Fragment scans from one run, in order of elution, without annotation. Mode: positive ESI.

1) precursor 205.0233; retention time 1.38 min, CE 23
strong (>30%): 205.0234
medium (5-30%): 82.8886

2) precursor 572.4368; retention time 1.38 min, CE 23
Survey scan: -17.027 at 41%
strong (>30%): 238.0678 326.1689 359.3104 449.8181 507.9090 515.0604

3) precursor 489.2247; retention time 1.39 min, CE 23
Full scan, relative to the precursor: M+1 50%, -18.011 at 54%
strong (>30%): 489.2246
medium (5-30%): 80.9480 228.9629
weak (<5%): 112.0105 141.8709 369.3467

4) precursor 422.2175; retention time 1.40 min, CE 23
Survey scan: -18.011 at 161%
strong (>30%): 55.9370 56.0810 58.0816 205.8662 228.9617 265.8251 344.2094

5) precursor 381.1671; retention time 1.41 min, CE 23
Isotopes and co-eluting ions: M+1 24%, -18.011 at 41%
strong (>30%): 381.1668
medium (5-30%): 194.9346 226.0819 228.9642 357.7338 372.8274

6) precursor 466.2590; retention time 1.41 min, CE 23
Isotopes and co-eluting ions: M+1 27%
strong (>30%): 80.0536 83.8806 96.1268 138.9485 228.9623 235.8519 326.9382

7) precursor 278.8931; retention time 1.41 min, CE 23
strong (>30%): 228.9557 228.9714
medium (5-30%): 84.0060

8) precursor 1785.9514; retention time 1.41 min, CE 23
strong (>30%): 151.0851 154.1118 176.7483 239.8358 318.0745 449.0115 581.7113 958.3394 1448.5555 1745.5505

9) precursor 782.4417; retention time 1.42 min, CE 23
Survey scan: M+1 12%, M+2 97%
strong (>30%): 372.7380 430.6965 432.6932 434.6902 488.6555 490.6523 548.6106 550.6077 606.5690 608.5659

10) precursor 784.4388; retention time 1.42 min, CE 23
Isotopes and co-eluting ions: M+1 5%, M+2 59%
strong (>30%): 374.7349 430.6964 432.6934 434.6903 490.6521 548.6108 550.6072
medium (5-30%): 256.8203 552.6051 608.5657

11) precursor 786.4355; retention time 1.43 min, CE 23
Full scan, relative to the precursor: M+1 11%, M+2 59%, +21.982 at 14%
strong (>30%): 432.6937 434.6908 436.6875 490.6524 550.6072 552.6043 610.5623
medium (5-30%): 256.8207 258.8176 376.7333

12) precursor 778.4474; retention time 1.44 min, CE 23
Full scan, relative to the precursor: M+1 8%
strong (>30%): 428.6998 430.6968 486.6584 488.6551 544.6176 546.6137 604.5729
medium (5-30%): 254.8234 370.7411 372.7380

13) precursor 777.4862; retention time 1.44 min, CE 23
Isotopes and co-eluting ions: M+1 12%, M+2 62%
strong (>30%): 202.0888 228.9615 428.7005 430.6963 486.6585 488.6568 544.6170 546.6124 604.5741
medium (5-30%): 372.7402

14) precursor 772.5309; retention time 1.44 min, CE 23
strong (>30%): 86.0919 296.6811 430.9751 533.6698 534.5762 562.5720 580.5453

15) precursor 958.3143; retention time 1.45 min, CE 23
strong (>30%): 432.6938 490.6514 548.6105 550.6064 606.5706 608.5647 664.5280 666.5247 668.5214 782.4413

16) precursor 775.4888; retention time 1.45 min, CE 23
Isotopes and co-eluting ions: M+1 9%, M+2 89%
strong (>30%): 228.9658 428.6978
medium (5-30%): 167.0389 269.0172 304.2304 616.6106 652.5143

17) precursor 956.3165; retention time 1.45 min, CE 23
strong (>30%): 430.6967 490.6510 546.6132 548.6103 606.5701 662.5316 664.5265 666.5239 780.4466 782.4412

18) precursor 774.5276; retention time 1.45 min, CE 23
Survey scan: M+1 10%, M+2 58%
strong (>30%): 112.8404 114.0302 123.8439 139.0362 227.2570 228.9626 377.0992 401.2448 422.6823 424.6808

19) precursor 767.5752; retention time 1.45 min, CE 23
strong (>30%): 115.9497 154.1341 171.0657 202.0889 217.0759 258.0513 754.0490

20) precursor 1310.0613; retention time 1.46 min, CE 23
strong (>30%): 780.4427 782.4406 784.4376 786.4347
medium (5-30%): 778.4434 788.4281 956.3163 958.3139 960.3095 962.3040

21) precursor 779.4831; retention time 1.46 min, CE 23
strong (>30%): 228.9674 254.8237 314.7805 372.7389 430.6959 432.6941 488.6539 490.6523 546.6149 548.6118

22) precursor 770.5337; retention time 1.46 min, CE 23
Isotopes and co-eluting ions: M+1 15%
strong (>30%): 130.8679 228.9691 480.6502
medium (5-30%): 95.9614 104.9827 108.0154 396.9087

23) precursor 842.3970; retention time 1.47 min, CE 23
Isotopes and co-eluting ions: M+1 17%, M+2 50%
strong (>30%): 202.0890 228.9630 256.8206 432.6953 490.6519 548.6127 550.6094 782.4435 784.4419 786.4348

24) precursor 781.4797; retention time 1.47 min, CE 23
strong (>30%): 372.7387 430.6965 432.6932 434.6899 488.6558 490.6523 546.6135 548.6118 550.6072
medium (5-30%): 606.5698

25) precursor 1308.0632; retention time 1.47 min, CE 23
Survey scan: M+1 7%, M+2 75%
strong (>30%): 780.4435 782.4407 784.4372
medium (5-30%): 778.4468 786.4357 956.3160 958.3111 960.3134

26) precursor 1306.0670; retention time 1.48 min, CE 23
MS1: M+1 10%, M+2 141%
strong (>30%): 778.4468 780.4434 782.4405 784.4370
medium (5-30%): 954.3182 956.3160 958.3137
weak (<5%): 664.5269 776.4490 1014.2753

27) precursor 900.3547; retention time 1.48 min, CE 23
strong (>30%): 228.9648 430.6963 432.6934 492.6502 548.6099 550.6067 608.5668 666.5253 782.4428 784.4417

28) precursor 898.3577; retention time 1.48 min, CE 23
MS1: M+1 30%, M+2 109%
strong (>30%): 228.9654 430.6989 432.6945 546.6135 548.6124 550.6082 606.5707 664.5280 666.5255 780.4453

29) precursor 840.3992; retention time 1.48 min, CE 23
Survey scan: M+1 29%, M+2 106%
strong (>30%): 196.8654 256.8213 430.6980 432.6938 490.6531 548.6102 606.5690 780.4435 782.4387 784.4391

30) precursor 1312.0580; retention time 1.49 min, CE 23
strong (>30%): 782.4407 784.4378 786.4354
medium (5-30%): 228.9718 778.4478 780.4444 788.4315 958.3187 960.3141 962.3086

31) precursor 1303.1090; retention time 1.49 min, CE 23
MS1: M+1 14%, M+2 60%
strong (>30%): 778.4462 780.4434 782.4414 784.4380
medium (5-30%): 228.9621 786.4335 788.4316 954.3163 956.3132 958.3127

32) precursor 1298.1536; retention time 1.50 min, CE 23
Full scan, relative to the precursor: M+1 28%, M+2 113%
strong (>30%): 228.9704 776.4493 778.4449 780.4436 782.4409 784.4388 956.3176 958.3132
medium (5-30%): 954.3205 1016.2698

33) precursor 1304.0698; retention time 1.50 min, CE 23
strong (>30%): 778.4464 780.4433 782.4406
medium (5-30%): 228.9642 776.4500 784.4379 786.4361 954.3192 956.3149
weak (<5%): 1014.2729

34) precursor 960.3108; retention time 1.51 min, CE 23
strong (>30%): 432.6933 490.6526 548.6106 550.6073 552.6056 608.5652 664.5279 666.5233 668.5203 786.4401

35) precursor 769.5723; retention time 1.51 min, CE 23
strong (>30%): 118.8820 140.9276 152.9171 202.0886 228.9566 228.9716 249.8375 624.6511 682.0510 749.1230

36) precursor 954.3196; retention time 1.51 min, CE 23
strong (>30%): 430.6965 432.6942 488.6559 546.6138 548.6084 604.5718 606.5690 662.5303 664.5262 780.4438

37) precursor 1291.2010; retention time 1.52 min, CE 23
strong (>30%): 778.4442 780.4440 782.4400 784.4371
medium (5-30%): 228.9650 786.4362 956.3151 958.3159 1014.2747 1016.2706

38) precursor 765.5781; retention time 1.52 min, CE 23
strong (>30%): 228.9656
medium (5-30%): 142.9990 162.1667 341.9817 353.8049 393.8481

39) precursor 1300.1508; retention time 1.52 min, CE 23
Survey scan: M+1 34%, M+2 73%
strong (>30%): 776.4489 778.4467 780.4436 782.4397 784.4376 786.4349
medium (5-30%): 228.9673 956.3173 958.3164 960.3085

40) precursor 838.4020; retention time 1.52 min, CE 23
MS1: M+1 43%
strong (>30%): 138.9064 202.0888 254.8232 430.6977 488.6569 490.6551 546.6155 778.4490 780.4456 782.4456

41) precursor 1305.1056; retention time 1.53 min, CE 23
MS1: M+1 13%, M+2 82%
strong (>30%): 778.4460 780.4440 782.4401 784.4378 786.4337
medium (5-30%): 228.9640 954.3195 956.3166 958.3116 960.3097

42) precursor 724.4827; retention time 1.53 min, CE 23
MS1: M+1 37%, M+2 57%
strong (>30%): 254.8238 256.8203 258.8173 372.7380 374.7343 432.6924 490.6526
medium (5-30%): 198.8624 430.6971 434.6916

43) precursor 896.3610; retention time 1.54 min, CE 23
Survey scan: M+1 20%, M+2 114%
strong (>30%): 203.0853 254.8242 428.6996 430.6980 488.6566 544.6181 546.6132 548.6123 604.5723 606.5679

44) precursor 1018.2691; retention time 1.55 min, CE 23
strong (>30%): 432.6943 548.6111 550.6086 552.6060 608.5671 664.5289 666.5256 668.5217 782.4404 784.4380

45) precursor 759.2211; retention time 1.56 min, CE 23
strong (>30%): 281.0523 299.0620 300.0621 355.0718 356.0711 415.0375 416.0372 429.0889 430.0891 504.1082

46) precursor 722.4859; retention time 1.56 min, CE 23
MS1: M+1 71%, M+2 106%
strong (>30%): 228.9665 254.8238 256.8213 372.7385 374.7356 430.6960 432.6939 488.6554
medium (5-30%): 370.7416 490.6538

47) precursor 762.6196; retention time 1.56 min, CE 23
strong (>30%): 81.0199 124.9342 230.7843 382.7657 507.1036

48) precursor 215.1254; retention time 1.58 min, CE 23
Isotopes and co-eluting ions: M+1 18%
strong (>30%): 215.1253
weak (<5%): 201.0240 202.1187

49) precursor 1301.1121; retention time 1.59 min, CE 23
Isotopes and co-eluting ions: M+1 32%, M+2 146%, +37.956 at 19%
strong (>30%): 778.4476 780.4442 782.4394 784.4359
medium (5-30%): 228.9708 776.4489 786.4351 954.3189 956.3178 958.3204

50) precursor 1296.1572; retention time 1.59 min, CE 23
strong (>30%): 778.4437 780.4425 782.4413 784.4380 956.3176
medium (5-30%): 228.9644 786.4356 954.3242 958.3162 1014.2779

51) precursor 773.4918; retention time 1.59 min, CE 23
strong (>30%): 162.5179 167.7136 341.6202 553.0960 757.8481 760.0055

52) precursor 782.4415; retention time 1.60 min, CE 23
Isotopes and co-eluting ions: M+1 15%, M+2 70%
strong (>30%): 256.8208 430.6963 432.6936 488.6549 490.6521 548.6107 550.6074
medium (5-30%): 372.7382 546.6133 606.5687

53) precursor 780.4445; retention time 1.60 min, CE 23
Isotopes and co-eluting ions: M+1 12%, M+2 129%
strong (>30%): 428.6994 430.6964 432.6935 488.6550 490.6518 546.6137 548.6106
medium (5-30%): 256.8207 372.7379 606.5691

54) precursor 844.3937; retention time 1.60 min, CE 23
strong (>30%): 90.9769 228.9585 228.9710 253.7940 301.1704 305.0473 455.2177 550.6085 552.6048

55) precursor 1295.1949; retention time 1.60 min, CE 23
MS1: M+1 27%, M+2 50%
strong (>30%): 778.4460 780.4458 782.4398 784.4367 786.4316
medium (5-30%): 776.4469 956.3158 958.3143 960.3030 1018.2642

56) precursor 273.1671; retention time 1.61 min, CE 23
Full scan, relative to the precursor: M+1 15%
strong (>30%): 273.1671
weak (<5%): 228.9588

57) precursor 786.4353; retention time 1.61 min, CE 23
strong (>30%): 374.7344 432.6933 434.6906 436.6876 490.6519 550.6070 552.6041
medium (5-30%): 258.8181 376.7321 610.5620

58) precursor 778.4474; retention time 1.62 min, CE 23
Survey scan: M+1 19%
strong (>30%): 428.6996 430.6963 486.6590 488.6550 544.6169 546.6133 604.5712
medium (5-30%): 254.8238 370.7411 372.7384

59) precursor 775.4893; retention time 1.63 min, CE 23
strong (>30%): 228.9684 428.6986 486.6573
medium (5-30%): 89.0432 149.8266 157.1957 588.9481 613.1819

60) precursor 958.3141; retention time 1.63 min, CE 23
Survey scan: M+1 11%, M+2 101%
strong (>30%): 432.6935 490.6539 548.6104 550.6078 606.5696 608.5653 664.5275 666.5245 668.5211 782.4423

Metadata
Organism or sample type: Homo sapiens
Acquired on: Thermo Orbitrap Exploris 240
Treatment: HCMV infection (TB40/E-GFP)
Time: 24 hours post infection
Strain: HFF-hTERT fibroblasts
Material: cultured fibroblast cells
This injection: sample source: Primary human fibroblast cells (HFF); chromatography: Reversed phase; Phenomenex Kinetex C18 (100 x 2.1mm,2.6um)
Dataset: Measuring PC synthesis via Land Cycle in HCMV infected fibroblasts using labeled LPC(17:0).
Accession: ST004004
